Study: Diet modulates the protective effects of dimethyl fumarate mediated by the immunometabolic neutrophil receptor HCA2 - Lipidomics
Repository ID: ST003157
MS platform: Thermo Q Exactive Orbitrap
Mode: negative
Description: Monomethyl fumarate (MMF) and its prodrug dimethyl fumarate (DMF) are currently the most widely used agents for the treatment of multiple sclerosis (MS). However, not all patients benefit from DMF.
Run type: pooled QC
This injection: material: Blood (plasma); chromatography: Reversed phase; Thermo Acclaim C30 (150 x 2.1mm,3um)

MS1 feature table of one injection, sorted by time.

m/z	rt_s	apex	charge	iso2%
333.135	118	3.6e4	-	-
277.181	119	7.3e4	-	-
457.333	119	4.6e4	-	-
297.153	121	2.2e5	1	-
377.161	121	4.0e4	-	-
377.270	122	1.7e5	1	-
309.207	123	4.4e4	-	-
485.069	126	9.9e4	1	-
536.300	128	4.9e4	-	-
526.294	130	2.1e5	1	-
610.315	130	7.2e4	1	-
550.294	130	4.2e4	-	-
586.315	132	4.4e5	1	-
309.174	132	3.0e5	1	-
315.254	134	1.2e5	1	-
483.312	134	5.6e4	-	-
630.303	135	7.1e4	-	-
643.289	135	6.3e4	-	-
285.207	135	4.8e4	-	-
698.291	135	3.8e4	-	-
761.506	137	4.9e4	-	-
295.228	137	4.9e4	-	-
277.217	137	4.4e4	-	-
379.156	137	3.8e4	-	-
716.261	137	3.4e4	-	-
580.287	139	2.2e5	1	-
311.222	139	1.4e5	1	-
648.275	139	9.4e4	-	-
687.276	139	7.9e4	-	-
474.262	139	4.9e4	-	-
391.285	141	5.3e5	1	-
550.314	141	4.8e4	-	-
811.298	141	4.5e4	-	-
434.236	141	4.1e4	-	-
459.272	141	3.4e4	-	-
353.200	143	2.8e5	-	-
455.316	143	1.3e5	-	-
532.020	143	1.2e5	-	-
421.226	143	6.2e4	-	-
530.040	143	4.3e4	-	-
429.300	144	1.7e5	-	-
1105.647	147	4.0e5	1	-
680.318	147	3.6e5	-	-
606.302	147	2.4e5	-	-
397.226	147	2.0e5	-	-
327.232	150	5.4e5	1	-
556.325	150	4.9e5	-	-
1179.662	150	2.2e5	-	-
293.178	151	4.4e5	-	-
632.356	154	4.5e5	-	-
578.301	154	2.9e5	-	-
1243.635	157	4.5e5	1	-
1763.969	157	2.9e5	-	-
812.508	157	2.1e5	-	-
466.293	160	4.1e5	-	-
863.326	160	3.3e5	-	-
864.333	160	3.0e5	-	-
554.301	162	4.5e5	-	-
1287.624	162	3.3e5	-	-
1382.658	162	2.9e5	-	-
1141.620	163	2.6e5	-	-
768.292	166	1.7e5	-	-
492.309	168	2.4e5	-	-
621.303	171	4.2e5	-	-
1059.662	173	5.1e5	1	-
597.304	176	5.1e5	1	-
658.333	176	3.9e5	-	-
1153.663	176	3.7e5	-	-
401.085	176	3.3e5	-	-
682.333	176	2.2e5	-	-
1221.651	176	2.2e5	-	-
329.248	176	2.1e5	-	-
744.293	176	1.9e5	-	-
1178.668	176	1.5e5	-	-
1135.693	176	1.4e5	-	-
341.999	176	9.2e4	-	-
738.276	176	9.1e4	-	-
634.372	176	8.8e4	-	-
750.321	176	7.9e4	-	-
676.304	179	4.3e5	-	-
726.321	179	1.3e5	-	-
502.293	181	3.3e5	-	-
1239.621	184	3.2e5	1	-
560.298	184	1.9e5	-	-
530.302	187	5.1e5	-	-
688.262	187	3.5e5	-	-
1025.634	187	3.4e5	-	-
1161.603	187	2.4e5	-	-
580.234	190	2.8e5	-	-
361.163	190	2.3e5	-	-
1112.692	193	1.9e5	-	-
556.317	196	3.5e5	-	-
641.377	196	3.5e5	-	-
1224.670	199	5.3e5	-	-
288.292	199	5.0e5	-	-
712.275	199	2.6e5	-	-
315.041	199	2.1e5	-	-
528.309	199	1.5e5	-	-
544.345	202	4.0e5	-	-
770.308	202	2.3e5	-	-
1970.196	205	2.6e5	1	60
2059.251	205	2.3e5	1	-
2103.276	205	1.3e5	-	-
1882.145	208	3.4e5	1	48
1926.169	208	2.8e5	-	-
2015.226	208	2.3e5	1	-
524.335	208	2.1e5	1	-
341.999	208	6.1e4	-	-
728.337	208	4.7e4	-	-
1794.095	210	3.5e5	1	51
653.406	210	3.2e5	1	-
1838.120	210	3.1e5	1	67
464.314	210	2.0e5	1	-
1928.175	210	1.6e5	-	-
691.398	210	1.2e5	-	-
307.264	210	1.2e5	1	-
660.349	210	1.2e5	1	-
701.427	210	1.2e5	-	-
796.324	210	4.4e4	-	-
505.313	210	3.4e4	-	-
1750.069	213	3.0e5	1	51
642.379	213	4.3e4	-	-
410.270	213	4.1e4	-	-
1706.045	216	2.6e5	1	47
1662.019	216	2.5e5	1	46
594.339	216	5.1e4	-	-
469.781	216	4.6e4	-	-
662.327	216	4.0e4	-	-
436.283	218	3.7e5	1	-
1617.991	218	1.9e5	1	46
622.334	218	1.5e5	1	-
556.353	218	1.2e5	-	-
690.322	218	8.2e4	1	-
269.249	218	7.7e4	1	-
674.219	218	6.3e4	1	-
758.309	218	4.8e4	-	-
463.291	218	4.0e4	-	-
826.297	218	3.8e4	-	-
602.162	221	3.0e5	1	10
1573.966	221	1.4e5	1	45
1529.940	221	1.1e5	1	44
1229.332	221	9.8e4	1	28
1485.915	221	8.4e4	1	31
658.173	221	5.4e4	1	-
547.957	221	4.0e4	-	-
552.367	223	5.1e5	1	-
570.172	223	4.5e5	1	-
580.362	223	2.4e5	1	-
520.341	223	1.6e5	1	-
682.150	223	1.1e5	1	-
667.309	223	9.9e4	-	-
466.294	223	9.1e4	-	-
750.138	223	8.8e4	1	-
438.299	223	7.9e4	-	-
674.185	223	7.6e4	-	-
1441.887	223	5.3e4	1	-
620.355	223	4.7e4	-	-
271.228	223	4.3e4	-	-
699.079	223	3.6e4	-	-
803.284	223	3.4e4	-	-
557.108	226	3.0e5	1	-
485.069	226	2.6e5	1	-
462.299	226	1.2e5	-	-
735.296	226	5.2e4	-	-
524.299	226	4.7e4	-	-
670.029	228	3.7e5	-	-
672.026	228	2.4e5	1	-
678.080	228	1.6e5	1	-
696.452	228	1.3e5	1	-
730.040	228	1.1e5	-	-
390.268	228	1.1e5	-	-
694.074	228	9.7e4	-	-
489.278	228	5.9e4	-	-
428.069	228	3.1e4	-	-
618.377	229	1.5e5	1	-
535.400	229	1.2e5	1	-
424.285	229	1.1e5	-	-
1137.525	229	9.6e4	-	-
558.356	229	8.3e4	1	-
489.306	229	7.6e4	-	-
902.282	229	6.2e4	-	-
409.311	229	4.7e4	-	-
572.178	229	4.0e4	-	-
419.316	229	3.7e4	-	-
297.153	229	3.5e4	-	-
694.430	231	8.1e4	-	-
1003.334	231	7.9e4	-	-
706.343	231	7.4e4	-	-
721.326	231	7.3e4	-	-
830.283	231	7.1e4	-	-
1205.512	231	6.2e4	-	-
393.301	231	6.0e4	-	-
297.243	231	5.8e4	-	-
718.352	231	5.7e4	-	-
295.264	231	5.1e4	-	-
634.409	231	4.9e4	-	-
1026.319	231	3.9e4	-	-
908.300	233	2.6e5	-	-
361.163	233	2.4e5	1	-
976.287	233	1.8e5	-	-
